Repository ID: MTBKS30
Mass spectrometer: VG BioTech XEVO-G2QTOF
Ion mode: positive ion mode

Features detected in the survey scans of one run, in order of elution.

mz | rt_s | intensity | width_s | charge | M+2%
158.961 | 484 | 4.9e2 | 6 | - | -
110.020 | 484 | 3.7e2 | 3 | - | -
495.237 | 484 | 3.3e2 | 3 | - | -
91.504 | 484 | 2.5e2 | 5 | - | -
295.229 | 484 | 2.0e2 | 4 | - | -
90.509 | 484 | 3.6e2 | 3 | - | -
147.932 | 484 | 2.3e2 | 6 | - | -
511.216 | 484 | 1.6e2 | 2 | - | -
102.033 | 484 | 1.7e2 | 6 | - | -
165.984 | 484 | 1.2e2 | 4 | - | -
143.957 | 485 | 1.8e2 | 3 | - | -
453.256 | 485 | 1.5e2 | 1 | - | -
121.065 | 485 | 1.3e2 | 9 | - | -
128.949 | 485 | 1.3e2 | 5 | - | -
195.995 | 485 | 2.0e2 | 5 | - | -
148.060 | 485 | 1.6e2 | 9 | - | -
533.210 | 485 | 2.4e2 | 2 | - | -
223.991 | 485 | 1.5e2 | 3 | - | -
184.986 | 485 | 5.8e2 | 8 | - | -
511.194 | 485 | 3.9e2 | 2 | - | -
111.521 | 485 | 3.7e2 | 3 | - | -
554.308 | 485 | 1.4e2 | 1 | - | -
141.986 | 485 | 1.4e2 | 1 | - | -
281.249 | 486 | 3.1e2 | 3 | - | -
213.184 | 486 | 1.6e2 | 3 | - | -
133.060 | 486 | 1.4e2 | 1 | - | -
183.080 | 486 | 5.8e2 | 2 | - | -
431.224 | 486 | 3.7e2 | 1 | - | -
251.141 | 486 | 3.1e2 | 3 | - | -
491.241 | 486 | 2.6e2 | 4 | - | -
176.091 | 486 | 1.5e2 | 2 | - | -
129.126 | 487 | 1.9e2 | 2 | - | -
141.982 | 487 | 1.8e2 | 2 | - | -
211.171 | 487 | 1.2e2 | 3 | - | -
90.506 | 487 | 4.4e2 | 7 | - | -
547.212 | 487 | 1.8e2 | 3 | - | -
153.127 | 487 | 1.8e2 | 1 | - | -
297.243 | 487 | 1.4e2 | 3 | - | -
130.966 | 487 | 1.3e2 | 2 | - | -
281.245 | 487 | 2.8e2 | 7 | 1 | -
156.990 | 487 | 2.7e2 | 5 | - | -
251.136 | 487 | 2.5e2 | 2 | - | -
432.219 | 487 | 1.7e2 | 2 | - | -
533.231 | 487 | 1.7e2 | 1 | - | -
251.200 | 487 | 1.6e2 | 5 | - | -
416.262 | 487 | 1.5e2 | 3 | - | -
421.196 | 488 | 1.5e2 | 4 | - | -
492.255 | 488 | 1.2e2 | 1 | - | -
195.992 | 488 | 1.6e2 | 1 | - | -
91.505 | 488 | 1.6e2 | 3 | - | -
431.221 | 488 | 3.0e2 | 1 | - | -
491.231 | 488 | 1.6e2 | 3 | - | -
133.059 | 488 | 1.5e2 | 2 | - | -
130.006 | 489 | 1.6e2 | 4 | - | -
188.957 | 489 | 2.5e2 | 2 | - | -
169.978 | 489 | 1.7e2 | 3 | - | -
131.533 | 489 | 1.8e2 | 4 | - | -
90.501 | 489 | 1.5e2 | 1 | - | -
213.181 | 489 | 1.5e2 | 1 | - | -
85.076 | 489 | 1.3e2 | 4 | - | -
154.992 | 489 | 1.2e2 | 2 | - | -
158.000 | 490 | 4.2e2 | 2 | - | -
295.224 | 490 | 2.6e2 | 5 | - | -
149.932 | 490 | 2.4e2 | 2 | - | -
130.009 | 490 | 2.3e2 | 9 | - | -
190.956 | 490 | 2.1e2 | 4 | - | -
511.200 | 490 | 1.6e2 | 6 | - | -
269.211 | 490 | 1.6e2 | 1 | - | -
171.147 | 490 | 1.4e2 | 2 | - | -
186.981 | 490 | 2.4e2 | 10 | - | -
163.041 | 491 | 2.1e2 | 5 | - | -
223.986 | 491 | 1.9e2 | 11 | - | -
223.990 | 491 | 2.7e2 | 2 | - | -
102.031 | 491 | 1.2e2 | 3 | - | -
176.090 | 491 | 1.2e2 | 2 | - | -
156.990 | 491 | 2.3e2 | 4 | - | -
94.047 | 491 | 1.4e2 | 2 | - | -
351.342 | 491 | 1.3e2 | 2 | - | -
1000.086 | 491 | 1.2e2 | 3 | - | -
281.248 | 492 | 2.7e2 | 1 | - | -
251.203 | 492 | 2.0e2 | 2 | - | -
158.006 | 492 | 3.1e2 | 5 | - | -
451.241 | 492 | 1.8e2 | 2 | - | -
469.279 | 492 | 1.7e2 | 2 | - | -
416.278 | 492 | 1.4e2 | 1 | - | -
549.222 | 492 | 1.3e2 | 4 | - | -
233.190 | 492 | 3.5e2 | 5 | - | -
281.246 | 493 | 2.8e2 | 6 | - | -
113.017 | 493 | 2.8e2 | 6 | - | -
297.242 | 493 | 1.6e2 | 4 | - | -
326.237 | 493 | 2.5e2 | 4 | - | -
141.981 | 493 | 1.4e2 | 4 | - | -
165.984 | 493 | 1.2e2 | 3 | - | -
90.505 | 495 | 3.8e2 | 5 | - | -
186.984 | 495 | 2.3e2 | 3 | - | -
91.504 | 495 | 2.2e2 | 3 | - | -
147.076 | 495 | 2.1e2 | 5 | - | -
195.992 | 495 | 1.2e2 | 3 | - | -
190.959 | 495 | 2.1e2 | 2 | - | -
295.230 | 495 | 1.6e2 | 6 | - | -
259.278 | 496 | 1.9e2 | 2 | - | -
131.536 | 496 | 1.5e2 | 4 | - | -
188.958 | 496 | 1.3e2 | 3 | - | -
416.270 | 496 | 2.3e2 | 4 | - | -
130.005 | 496 | 2.0e2 | 2 | - | -
176.091 | 497 | 1.8e2 | 2 | - | -
156.989 | 497 | 1.6e2 | 3 | - | -
130.050 | 497 | 4.6e2 | 12 | - | -
213.185 | 497 | 1.6e2 | 4 | - | -
184.987 | 497 | 4.3e2 | 5 | - | -
133.060 | 497 | 2.2e2 | 2 | - | -
251.201 | 497 | 1.6e2 | 6 | - | -
527.193 | 497 | 1.3e2 | 3 | - | -
199.170 | 498 | 2.1e2 | 3 | - | -
153.128 | 498 | 1.5e2 | 9 | - | -
181.124 | 498 | 1.5e2 | 1 | - | -
579.278 | 498 | 1.3e2 | 2 | - | -
279.233 | 498 | 1.7e2 | 9 | - | -
111.521 | 499 | 4.3e2 | 3 | - | -
140.995 | 499 | 2.3e2 | 1 | - | -
223.985 | 499 | 1.7e2 | 2 | - | -
188.962 | 499 | 1.5e2 | 2 | - | -
579.260 | 499 | 1.7e2 | 3 | - | -
190.955 | 499 | 2.2e2 | 2 | - | -
94.045 | 499 | 1.3e2 | 5 | - | -
251.140 | 500 | 3.6e2 | 4 | - | -
295.226 | 500 | 2.3e2 | 1 | - | -
133.064 | 500 | 1.8e2 | 2 | - | -
147.078 | 500 | 1.4e2 | 2 | - | -
141.982 | 500 | 1.9e2 | 5 | - | -
110.020 | 500 | 2.8e2 | 4 | - | -
113.017 | 500 | 2.1e2 | 3 | - | -
527.188 | 500 | 1.3e2 | 2 | - | -
259.279 | 500 | 1.2e2 | 2 | - | -
265.151 | 500 | 1.2e2 | 2 | - | -
199.167 | 501 | 2.8e2 | 2 | - | -
148.061 | 501 | 1.8e2 | 9 | - | -
176.089 | 501 | 1.2e2 | 1 | - | -
163.036 | 501 | 1.9e2 | 1 | - | -
111.116 | 501 | 1.8e2 | 4 | - | -
186.982 | 501 | 2.3e2 | 5 | - | -
258.270 | 501 | 1.3e2 | 1 | - | -
149.930 | 501 | 2.1e2 | 1 | - | -
85.076 | 501 | 1.2e2 | 3 | - | -
165.980 | 501 | 1.2e2 | 10 | - | -
130.006 | 502 | 2.7e2 | 1 | - | -
163.040 | 502 | 2.5e2 | 17 | - | -
443.321 | 502 | 2.0e2 | 4 | - | -
153.124 | 502 | 1.4e2 | 1 | - | -
121.063 | 502 | 1.3e2 | 1 | - | -
279.232 | 502 | 3.5e2 | 3 | - | -
281.246 | 502 | 2.7e2 | 5 | - | -
694.407 | 502 | 2.1e2 | 3 | - | -
94.046 | 502 | 1.7e2 | 1 | - | -
227.198 | 502 | 1.4e2 | 3 | - | -
497.313 | 503 | 3.5e2 | 4 | - | -
715.334 | 503 | 2.6e2 | 4 | - | -
147.930 | 503 | 1.9e2 | 4 | - | -
659.358 | 503 | 1.8e2 | 5 | - | -
350.678 | 503 | 1.6e2 | 3 | - | -
368.148 | 503 | 3.0e2 | 4 | 2 | -
715.314 | 503 | 2.4e2 | 3 | - | -
335.261 | 503 | 1.9e2 | 3 | - | -
694.395 | 503 | 1.5e2 | 5 | - | -
251.136 | 504 | 3.2e2 | 3 | - | -
297.242 | 504 | 3.0e2 | 7 | 1 | -
110.018 | 504 | 2.3e2 | 4 | - | -
497.306 | 504 | 1.8e2 | 4 | - | -
498.306 | 504 | 1.4e2 | 4 | - | -
335.192 | 504 | 1.3e2 | 3 | - | -
284.910 | 504 | 1.2e2 | 3 | - | -
199.171 | 505 | 2.1e2 | 5 | - | -
111.520 | 505 | 4.4e2 | 3 | - | -
140.994 | 505 | 1.3e2 | 4 | - | -
115.962 | 505 | 1.3e2 | 4 | - | -
309.201 | 505 | 1.2e2 | 5 | - | -
533.220 | 506 | 2.2e2 | 1 | - | -
121.066 | 506 | 1.2e2 | 3 | - | -
279.230 | 506 | 3.3e2 | 4 | - | -
223.986 | 506 | 1.5e2 | 5 | - | -
261.216 | 506 | 1.2e2 | 2 | - | -
133.059 | 506 | 1.6e2 | 8 | - | -
295.232 | 506 | 1.3e2 | 2 | - | -
158.963 | 507 | 3.2e2 | 5 | - | -
355.099 | 507 | 1.5e2 | 2 | - | -
148.060 | 507 | 2.3e2 | 3 | - | -
130.966 | 507 | 1.9e2 | 2 | - | -
160.094 | 507 | 1.7e2 | 3 | - | -
101.071 | 507 | 1.3e2 | 6 | - | -
335.200 | 507 | 1.3e2 | 2 | - | -
114.016 | 507 | 1.2e2 | 2 | - | -
190.957 | 507 | 2.3e2 | 3 | - | -
186.979 | 507 | 2.3e2 | 2 | - | -
130.008 | 507 | 1.6e2 | 2 | - | -
367.155 | 507 | 2.5e2 | 1 | - | -
141.985 | 507 | 2.0e2 | 2 | - | -
110.019 | 508 | 2.1e2 | 2 | - | -
281.250 | 508 | 2.0e2 | 4 | - | -
147.931 | 508 | 1.8e2 | 4 | - | -
251.199 | 508 | 1.7e2 | 2 | - | -
148.063 | 508 | 1.6e2 | 2 | - | -
130.050 | 508 | 4.5e2 | 4 | - | -
139.988 | 508 | 4.8e2 | 7 | - | -
476.276 | 508 | 4.2e2 | 4 | - | -
186.958 | 508 | 1.8e2 | 3 | - | -
121.066 | 508 | 1.7e2 | 3 | - | -
149.929 | 508 | 1.6e2 | 3 | - | -
211.165 | 508 | 1.2e2 | 2 | - | -
279.225 | 509 | 2.1e2 | 3 | - | -
199.170 | 509 | 1.9e2 | 2 | - | -
91.505 | 509 | 2.1e2 | 2 | - | -
140.996 | 509 | 1.3e2 | 3 | - | -
94.044 | 509 | 1.2e2 | 5 | - | -
167.997 | 509 | 1.2e2 | 2 | - | -
131.533 | 509 | 2.5e2 | 2 | - | -
227.199 | 509 | 1.5e2 | 4 | - | -
477.276 | 509 | 1.2e2 | 2 | - | -
111.523 | 510 | 3.2e2 | 2 | - | -
188.957 | 510 | 2.6e2 | 4 | - | -
190.955 | 510 | 2.3e2 | 2 | - | -
160.097 | 510 | 1.5e2 | 1 | - | -
113.016 | 510 | 2.8e2 | 3 | - | -
132.532 | 510 | 1.3e2 | 3 | - | -
165.982 | 510 | 1.2e2 | 1 | - | -
279.233 | 511 | 4.5e2 | 2 | - | -
163.040 | 511 | 2.3e2 | 3 | - | -
223.986 | 511 | 1.9e2 | 2 | - | -
476.264 | 511 | 1.6e2 | 2 | - | -
112.518 | 511 | 3.0e2 | 5 | - | -
519.339 | 511 | 2.1e2 | 3 | - | -
176.087 | 511 | 1.2e2 | 4 | - | -
90.510 | 511 | 2.2e2 | 1 | - | -
227.202 | 512 | 2.1e2 | 1 | - | -
281.251 | 512 | 2.7e2 | 7 | - | -
91.503 | 512 | 2.5e2 | 2 | - | -
147.075 | 512 | 2.2e2 | 2 | - | -
186.981 | 512 | 3.8e2 | 1 | - | -
186.955 | 512 | 1.2e2 | 4 | - | -
297.238 | 513 | 1.6e2 | 3 | - | -
160.099 | 513 | 1.3e2 | 4 | - | -
101.068 | 513 | 1.3e2 | 4 | - | -
149.932 | 513 | 1.2e2 | 3 | - | -
140.993 | 513 | 1.7e2 | 4 | - | -
251.136 | 515 | 3.8e2 | 3 | - | -
110.020 | 515 | 2.4e2 | 4 | - | -
353.264 | 515 | 3.0e2 | 2 | - | -
176.095 | 515 | 1.3e2 | 4 | - | -
154.990 | 515 | 1.2e2 | 3 | - | -
156.992 | 515 | 2.5e2 | 4 | - | -
297.243 | 516 | 2.9e2 | 6 | - | -
213.188 | 516 | 1.6e2 | 4 | - | -
353.269 | 516 | 2.7e2 | 2 | - | -
190.955 | 516 | 2.2e2 | 5 | - | -
186.959 | 516 | 1.9e2 | 1 | - | -
599.402 | 516 | 1.5e2 | 6 | - | -
171.149 | 516 | 1.4e2 | 3 | - | -
112.516 | 516 | 3.0e2 | 2 | - | -
251.146 | 516 | 2.8e2 | 2 | - | -
131.533 | 516 | 1.9e2 | 1 | - | -
281.247 | 517 | 2.4e2 | 1 | - | -
186.985 | 517 | 1.8e2 | 4 | - | -
149.929 | 517 | 2.8e2 | 4 | - | -
140.996 | 517 | 1.5e2 | 2 | - | -
185.991 | 517 | 1.2e2 | 2 | - | -
295.224 | 517 | 1.2e2 | 3 | - | -
223.987 | 517 | 2.1e2 | 2 | - | -
141.982 | 517 | 2.1e2 | 1 | - | -
403.223 | 517 | 1.9e2 | 2 | - | -
293.210 | 517 | 4.0e2 | 3 | - | -
505.199 | 517 | 3.2e2 | 3 | - | -
101.070 | 517 | 1.2e2 | 6 | - | -
422.243 | 518 | 2.7e2 | 2 | - | -
506.196 | 518 | 1.8e2 | 2 | - | -
142.989 | 518 | 1.2e2 | 4 | - | -
186.980 | 518 | 3.0e2 | 1 | - | -
513.298 | 518 | 1.4e2 | 3 | - | -
121.064 | 518 | 1.4e2 | 3 | - | -
281.256 | 518 | 1.3e2 | 5 | - | -
195.996 | 518 | 2.5e2 | 3 | - | -
335.200 | 518 | 1.2e2 | 3 | - | -
113.018 | 518 | 2.9e2 | 2 | - | -
163.038 | 518 | 2.3e2 | 3 | - | -
132.530 | 518 | 1.2e2 | 3 | - | -
186.984 | 519 | 2.8e2 | 2 | - | -
275.196 | 519 | 2.0e2 | 2 | - | -
160.095 | 519 | 1.5e2 | 2 | - | -
182.966 | 519 | 1.3e2 | 2 | - | -
188.958 | 519 | 1.6e2 | 3 | - | -
506.204 | 519 | 1.3e2 | 1 | - | -
505.208 | 519 | 2.8e2 | 4 | - | -
148.063 | 519 | 2.1e2 | 2 | - | -
297.239 | 519 | 2.1e2 | 2 | - | -
476.263 | 519 | 1.4e2 | 1 | - | -
251.203 | 519 | 1.2e2 | 2 | - | -
147.078 | 520 | 2.4e2 | 2 | - | -
297.250 | 520 | 1.7e2 | 2 | - | -
476.285 | 520 | 1.4e2 | 4 | - | -
156.994 | 520 | 1.3e2 | 2 | - | -
111.521 | 520 | 5.3e2 | 5 | - | -
130.049 | 520 | 3.8e2 | 4 | - | -
223.987 | 520 | 2.4e2 | 3 | - | -
295.223 | 520 | 1.8e2 | 3 | - | -
190.956 | 520 | 2.1e2 | 4 | - | -
484.270 | 520 | 1.2e2 | 2 | - | -
140.997 | 521 | 1.4e2 | 1 | - | -
512.290 | 521 | 1.3e2 | 3 | - | -
279.233 | 521 | 2.9e2 | 4 | - | -
156.989 | 521 | 2.0e2 | 3 | - | -
293.217 | 521 | 2.0e2 | 2 | - | -
527.184 | 521 | 1.2e2 | 1 | - | -
112.519 | 521 | 3.6e2 | 5 | - | -
195.994 | 521 | 2.0e2 | 2 | - | -
130.010 | 521 | 1.4e2 | 2 | - | -
158.003 | 522 | 2.4e2 | 7 | - | -
131.533 | 522 | 2.7e2 | 2 | - | -
176.093 | 522 | 1.2e2 | 2 | - | -
182.964 | 522 | 1.2e2 | 2 | - | -
518.329 | 522 | 3.5e2 | 3 | - | -
293.211 | 522 | 1.9e2 | 2 | - | -
130.006 | 522 | 1.7e2 | 5 | - | -
251.203 | 522 | 1.5e2 | 1 | - | -
431.216 | 522 | 2.3e2 | 1 | - | -
421.227 | 522 | 1.8e2 | 2 | - | -
90.509 | 522 | 1.8e2 | 2 | - | -
421.242 | 523 | 4.5e2 | 1 | - | -
121.065 | 523 | 1.8e2 | 3 | - | -
147.077 | 523 | 2.0e2 | 3 | - | -
491.243 | 523 | 2.8e2 | 3 | - | -
279.231 | 523 | 2.3e2 | 3 | - | -
190.960 | 523 | 1.9e2 | 3 | - | -
449.106 | 523 | 1.4e2 | 3 | - | -
148.060 | 523 | 1.3e2 | 6 | - | -
199.169 | 523 | 1.3e2 | 3 | - | -
186.983 | 524 | 2.9e2 | 3 | - | -
491.234 | 524 | 2.8e2 | 4 | - | -
281.248 | 524 | 2.3e2 | 4 | - | -
165.982 | 524 | 1.3e2 | 4 | - | -
190.954 | 524 | 1.2e2 | 5 | - | -
158.962 | 524 | 4.6e2 | 4 | - | -
297.244 | 524 | 2.9e2 | 7 | - | -
493.227 | 524 | 1.8e2 | 3 | - | -
251.200 | 524 | 1.4e2 | 3 | - | -
141.986 | 524 | 1.2e2 | 3 | - | -
500.339 | 525 | 3.9e2 | 5 | - | -
110.020 | 525 | 3.2e2 | 4 | - | -
297.127 | 525 | 2.1e2 | 3 | - | -
94.045 | 525 | 2.0e2 | 3 | - | -
140.994 | 525 | 2.0e2 | 11 | - | -
147.931 | 525 | 1.8e2 | 7 | - | -
141.981 | 525 | 1.6e2 | 5 | - | -
160.984 | 525 | 1.3e2 | 3 | - | -
438.278 | 526 | 3.2e2 | 5 | - | -
91.503 | 526 | 2.3e2 | 9 | - | -
160.095 | 526 | 1.3e2 | 4 | - | -
176.090 | 526 | 1.4e2 | 3 | - | -
227.202 | 526 | 1.4e2 | 3 | - | -
213.184 | 526 | 1.2e2 | 3 | - | -
195.995 | 526 | 1.9e2 | 2 | - | -
102.033 | 526 | 1.2e2 | 2 | - | -
456.269 | 527 | 2.2e2 | 4 | - | -
149.931 | 527 | 2.1e2 | 7 | - | -
163.034 | 527 | 2.2e2 | 4 | - | -
111.523 | 528 | 4.0e2 | 3 | - | -
437.257 | 528 | 1.9e2 | 3 | - | -
419.264 | 528 | 1.8e2 | 7 | - | -
525.272 | 528 | 1.6e2 | 2 | - | -
251.135 | 528 | 3.0e2 | 1 | - | -
112.519 | 528 | 3.0e2 | 2 | - | -
141.982 | 528 | 2.2e2 | 2 | - | -
223.988 | 528 | 1.7e2 | 6 | - | -
235.209 | 528 | 1.3e2 | 2 | - | -
455.280 | 529 | 5.1e2 | 2 | - | -
524.275 | 529 | 3.7e2 | 1 | - | -
182.961 | 529 | 2.0e2 | 1 | - | -
297.239 | 529 | 1.9e2 | 2 | - | -
524.288 | 529 | 1.4e2 | 1 | - | -
153.125 | 529 | 1.2e2 | 3 | - | -
227.197 | 529 | 1.8e2 | 2 | - | -
279.229 | 529 | 2.6e2 | 3 | - | -
281.241 | 529 | 1.9e2 | 2 | - | -
131.533 | 529 | 1.8e2 | 2 | - | -
281.250 | 530 | 1.7e2 | 4 | 1 | -
523.266 | 530 | 4.5e2 | 2 | - | -
437.273 | 531 | 1.6e2 | 3 | - | -
195.992 | 531 | 1.4e2 | 3 | - | -
91.507 | 531 | 1.3e2 | 2 | - | -
186.980 | 531 | 3.1e2 | 4 | - | -
527.186 | 531 | 1.4e2 | 3 | - | -
147.074 | 531 | 2.1e2 | 3 | - | -
149.930 | 531 | 2.0e2 | 6 | - | -
171.147 | 531 | 1.8e2 | 2 | - | -
524.283 | 531 | 1.2e2 | 2 | - | -
133.060 | 531 | 1.2e2 | 2 | - | -
509.176 | 531 | 1.2e2 | 1 | - | -
111.523 | 531 | 4.3e2 | 2 | - | -
158.002 | 531 | 2.2e2 | 8 | - | -
279.235 | 531 | 2.1e2 | 4 | - | -
130.049 | 532 | 3.8e2 | 4 | - | -
158.960 | 532 | 2.6e2 | 3 | - | -
140.996 | 532 | 1.8e2 | 2 | - | -
